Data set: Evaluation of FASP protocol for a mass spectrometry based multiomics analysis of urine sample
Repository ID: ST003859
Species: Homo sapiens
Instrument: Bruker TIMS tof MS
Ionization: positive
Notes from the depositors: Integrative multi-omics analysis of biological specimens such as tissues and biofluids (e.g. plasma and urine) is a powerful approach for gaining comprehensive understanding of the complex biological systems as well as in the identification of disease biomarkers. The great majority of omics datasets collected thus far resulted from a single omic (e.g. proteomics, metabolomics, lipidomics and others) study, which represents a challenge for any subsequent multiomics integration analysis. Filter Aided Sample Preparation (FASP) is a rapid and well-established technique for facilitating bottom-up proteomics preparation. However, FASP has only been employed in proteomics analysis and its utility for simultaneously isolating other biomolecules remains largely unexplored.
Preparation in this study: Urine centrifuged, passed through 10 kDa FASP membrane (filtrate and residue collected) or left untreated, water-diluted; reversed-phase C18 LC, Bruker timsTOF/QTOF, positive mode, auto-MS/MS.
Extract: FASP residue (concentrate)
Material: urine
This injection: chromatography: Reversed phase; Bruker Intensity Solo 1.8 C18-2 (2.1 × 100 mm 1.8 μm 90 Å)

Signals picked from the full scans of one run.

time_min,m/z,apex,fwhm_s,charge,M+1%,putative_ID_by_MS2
4.82,288.1432,1.9e4,5,1,14,
4.82,504.1918,1.2e4,5,1,27,
4.83,174.1482,2.3e4,7,1,12,C9H20NO2+
4.83,517.2373,1.8e4,4,-,-,
4.84,549.2444,3.4e4,5,2,62,
4.84,84.0807,2.4e4,7,1,6,C5H10N+
4.84,643.0891,1.8e4,4,-,-,
4.84,516.9867,1.7e4,4,2,51,
4.84,643.2897,1.5e4,4,-,-,
4.85,484.1644,1.2e4,4,1,20,C18H30NO14+
4.86,314.1698,8.6e4,5,1,17,C14H24N3O5+
4.86,454.1804,1.4e4,4,1,26,
4.87,547.8612,1.4e4,4,3,89,
4.88,182.0665,3.2e4,5,1,8,
4.88,173.1643,1.5e4,5,1,10,C9H21N2O+
4.89,245.1487,2.0e4,12,1,14,C11H21N2O4+
4.90,271.0915,9.4e4,5,1,15,C11H15N2O6+
4.90,139.0495,5.6e4,5,1,7,C6H7N2O2+
4.92,683.6480,2.8e4,5,3,106,
4.92,513.2387,1.8e4,6,-,-,
4.93,512.9878,2.2e4,6,2,48,
4.94,276.1432,5.2e4,6,1,16,
4.94,124.0499,2.2e4,5,1,6,C5H6N3O+
4.95,167.0557,1.4e5,5,1,7,C6H7N4O2+
4.95,384.1864,2.1e4,6,1,21,
4.95,789.3405,2.0e4,5,2,67,
4.95,693.9794,1.7e4,5,3,97,
4.99,183.0505,7.8e4,5,1,6,
5.00,285.0820,1.6e4,5,1,13,
5.01,153.0401,1.9e4,5,1,7,
5.02,247.1280,1.1e5,6,1,13,C10H19N2O5+
5.02,724.3301,4.5e4,4,3,113,
5.02,72.0805,2.0e4,6,-,-,
5.02,743.3371,1.6e4,4,3,117,
5.03,118.0857,1.7e4,6,1,8,C5H12NO2+
5.04,326.1447,7.8e4,4,1,19,
5.04,194.1030,5.9e4,4,1,9,
5.06,166.0717,1.3e5,4,1,7,C6H8N5O+
5.06,298.1136,6.8e4,5,1,14,
5.06,256.1171,4.8e4,5,1,15,C12H18NO5+
5.06,217.1177,1.7e4,5,1,11,
5.07,521.1350,1.3e4,5,1,25,
5.08,367.1486,3.1e5,6,1,23,C17H23N2O7+
5.08,167.0558,5.1e4,5,1,8,
5.08,247.1069,1.5e4,6,1,16,
5.10,413.1225,1.4e5,5,1,21,C15H21N6O6S+
5.10,120.0802,4.0e4,6,1,11,C8H10N+
5.10,136.0612,1.2e4,5,-,-,
5.10,103.0539,1.2e4,7,1,9,C8H7+
5.11,166.0859,3.8e4,6,1,10,
5.11,224.0659,1.6e4,5,1,13,
5.11,718.2802,1.2e4,5,2,79,
5.12,241.0925,1.2e4,5,1,16,
5.13,250.0928,3.0e4,4,-,-,
5.13,338.0861,1.6e4,6,1,19,
5.14,297.1073,2.8e4,5,-,-,
5.14,736.0021,1.3e4,4,3,113,
5.15,661.8000,2.4e4,5,2,74,
5.15,152.0572,1.2e4,4,-,-,
5.16,151.0609,9.6e4,5,-,-,C6H7N4O+
5.16,283.1029,5.2e4,5,1,13,1-Methylinosine; C11H14N4O5 [M+H]+
5.16,199.1072,1.8e4,6,1,10,C9H15N2O3+
5.17,626.2815,6.0e4,6,2,61,
5.17,295.0851,1.7e4,4,1,17,
5.18,283.1645,1.4e4,5,1,18,
5.20,726.8309,3.8e4,5,2,69,
5.20,288.1222,1.6e4,4,1,20,
5.21,167.0558,5.6e4,5,1,7,C6H7N4O2+
5.22,110.0344,1.3e4,6,-,-,C4H4N3O+
5.23,533.2374,2.0e4,4,1,26,
5.23,181.0965,1.2e4,6,1,9,C9H13N2O2+
5.23,316.0949,1.2e4,6,1,24,
5.24,396.1488,2.1e4,5,1,23,
5.25,211.0706,4.2e4,5,1,12,C9H11N2O4+
5.25,220.1173,1.4e4,5,1,12,
5.25,290.1587,1.9e5,5,1,16,
5.25,372.1752,1.4e5,5,1,22,
5.25,196.1438,3.1e4,5,1,12,
5.26,297.1070,2.3e4,5,-,-,
5.27,303.0701,2.3e4,5,1,19,C12H15O9+
5.28,354.1284,2.0e4,5,1,18,
5.28,127.0384,1.9e4,5,1,9,C6H7O3+
5.32,154.0605,4.3e4,5,1,8,
5.32,286.1024,2.2e4,5,1,15,
5.33,318.1901,1.2e4,5,1,18,C15H28NO6+
5.33,232.1534,6.0e5,6,1,14,C11H22NO4+
5.33,173.0802,4.4e4,5,-,-,C8H13O4+
5.33,60.0806,2.9e4,5,1,3,
5.34,85.0283,9.1e4,6,1,4,
5.34,720.3384,1.5e4,5,2,80,
5.36,486.2541,2.5e4,4,1,26,
5.37,302.1587,8.9e4,6,1,17,C14H24NO6+
5.37,340.1015,4.2e4,5,1,17,
5.39,386.1908,1.6e4,5,1,21,
5.41,251.0765,1.2e4,5,1,18,C10H11N4O4+
5.41,137.0451,1.2e4,5,-,-,
5.43,227.1019,4.1e4,6,1,16,C10H15N2O4+
5.43,418.1705,1.6e4,5,1,22,
5.44,279.1330,4.8e4,7,1,18,
5.46,312.1289,1.6e5,5,1,18,N2;N2-Dimethylguanosine; C12H17N5O5 [M+H]+
5.47,180.0872,2.7e5,5,1,8,
5.47,248.0941,5.6e4,4,1,11,C10H18NO4S+
5.47,231.0677,3.5e4,5,1,13,
5.47,707.3215,2.9e4,5,2,111,
5.47,197.0662,2.8e4,5,1,9,C7H9N4O3+
5.48,707.5723,3.9e4,5,2,47,
5.49,220.1171,2.5e4,6,1,12,C9H18NO5+
5.51,252.0718,2.5e4,5,1,12,
5.52,384.1134,1.9e5,5,1,19,S-N6-succinyladenosine; C14H17N5O8 [M+H]+
5.52,328.1853,1.0e5,5,1,20,C15H26N3O5+
5.53,357.1028,4.4e4,5,1,14,C13H17N4O8+
5.54,302.1951,1.4e4,6,1,17,CAR 8:1;O; C15H27NO5 [M+H]+
5.55,327.1539,2.3e4,4,1,21,
5.57,95.0123,1.3e4,8,1,6,
5.58,181.0713,1.4e5,5,1,8,C7H9N4O2+
5.58,170.0441,2.7e4,7,1,10,
5.58,296.1343,1.4e4,5,-,-,C12H18N5O4+
5.58,138.0656,1.4e4,5,-,-,C6H8N3O+
5.59,192.0260,2.2e4,6,1,10,
5.60,253.1173,2.3e4,5,1,15,
5.60,303.0940,1.7e4,6,1,15,C13H16N2NaO5+
5.60,271.1278,1.5e4,5,-,-,
5.61,148.1114,3.7e4,5,1,14,C10H14N+
5.61,213.1226,2.5e4,5,1,13,C10H17N2O3+
5.62,281.1121,7.9e4,6,1,18,C13H17N2O5+
5.62,255.1329,4.9e4,5,1,11,
5.62,274.1175,4.9e4,5,1,18,C14H16N3O3+
5.62,175.1223,4.5e4,5,1,14,C11H15N2+
5.62,237.1224,4.2e4,5,1,14,
5.63,130.0493,2.3e4,6,-,-,C5H8NO3+
5.63,229.1539,1.2e4,10,1,11,C11H21N2O3+
5.64,276.1795,4.1e4,4,1,15,CAR 6:0;O; C13H25NO5 [M+H]+
5.68,247.1279,1.1e5,6,1,13,C10H19N2O5+
5.68,207.1096,4.5e4,6,1,10,
5.68,201.1226,2.9e4,6,1,11,
5.69,126.0907,3.4e4,5,1,8,C7H12NO+
5.69,70.0649,2.0e4,6,-,-,
5.69,362.1544,1.6e4,8,1,21,
5.69,86.0962,1.5e4,12,1,9,C5H12N+
5.70,185.1277,4.7e4,6,1,10,
5.71,279.6850,5.8e4,5,2,41,
5.72,129.0540,5.0e4,6,-,-,
5.73,296.1480,1.2e5,5,1,20,C15H22NO5+
5.73,875.3577,8.1e4,5,1,39,
5.73,274.0910,5.6e4,5,1,15,
5.73,422.2115,5.1e4,5,1,16,
5.73,292.1015,5.0e4,5,1,13,C11H18NO8+
5.73,584.2640,3.5e4,5,1,28,
5.73,305.0855,3.2e4,6,1,16,
5.73,327.0672,1.9e4,6,1,15,
5.75,304.1741,7.5e4,7,1,16,CAR 7:1;O2; C14H25NO6 [M+H]+
5.76,290.1587,1.7e4,5,1,15,
5.76,314.1587,1.7e4,5,1,23,
5.77,331.2215,1.4e4,4,1,17,
5.78,816.8554,7.0e4,5,2,70,
5.79,197.0661,7.7e4,5,1,9,C7H9N4O3+
5.79,256.1285,1.9e4,4,1,14,C11H18N3O4+
5.79,298.0958,1.7e4,4,1,17,C11H16N5O3S+
5.80,302.1951,1.4e4,5,-,-,
5.80,276.1795,1.3e4,5,1,17,CAR 6:0;O; C13H25NO5 [M+H]+
5.80,356.1327,1.3e4,6,1,20,C16H22NO8+
5.81,393.2217,3.5e4,7,1,20,
5.82,196.0597,1.6e4,6,-,-,
5.82,292.1533,1.2e4,5,1,20,
5.83,254.1014,1.2e4,5,-,-,C12H16NO5+
5.84,261.1298,2.0e4,3,-,-,
5.84,324.1905,1.7e4,4,1,19,
5.84,328.7067,1.4e4,5,2,34,
5.85,72.0806,1.7e4,4,-,-,
5.85,239.1480,1.4e4,5,1,15,
5.85,281.1486,1.4e4,4,1,14,
5.86,304.1491,5.8e4,6,1,15,C12H22N3O6+
5.86,338.0856,3.7e4,6,1,20,
5.86,86.0962,1.5e4,7,1,8,
5.87,286.1386,1.4e4,5,1,17,
5.88,132.1012,1.6e4,6,1,8,C6H14NO2+
5.89,247.1278,8.5e4,6,1,13,C10H19N2O5+
5.89,201.1226,2.1e4,5,1,11,
5.89,522.2934,1.4e4,4,2,49,
5.90,261.1434,5.8e4,5,1,13,C11H21N2O5+
5.90,296.1479,3.3e4,5,1,19,C15H22NO5+
5.91,316.1743,3.3e4,5,1,16,CAR 8:2;O2; C15H25NO6 [M+H]+
5.93,188.0698,1.9e5,5,1,14,
5.93,146.0593,6.0e4,5,1,11,C9H8NO+
5.93,118.0645,3.7e4,5,1,10,
5.93,144.0800,3.3e4,5,1,11,
5.93,91.0538,3.0e4,5,1,6,C7H7+
5.93,443.1633,1.9e4,4,2,44,
5.93,115.0536,1.8e4,5,1,13,
5.93,89.0383,1.6e4,5,-,-,
5.93,143.0721,1.4e4,5,-,-,
5.93,117.0566,1.3e4,5,-,-,
5.93,170.0593,1.2e4,5,1,17,
5.94,205.0963,1.3e5,6,1,12,
5.95,530.1749,4.3e4,3,1,24,
5.95,281.1121,2.4e4,5,1,19,
5.96,302.1952,1.3e4,5,1,16,CAR 8:1;O; C15H27NO5 [M+H]+
5.96,304.1744,1.2e4,4,1,14,
5.97,244.1533,1.1e5,5,1,18,
5.97,458.5753,1.7e4,4,3,88,
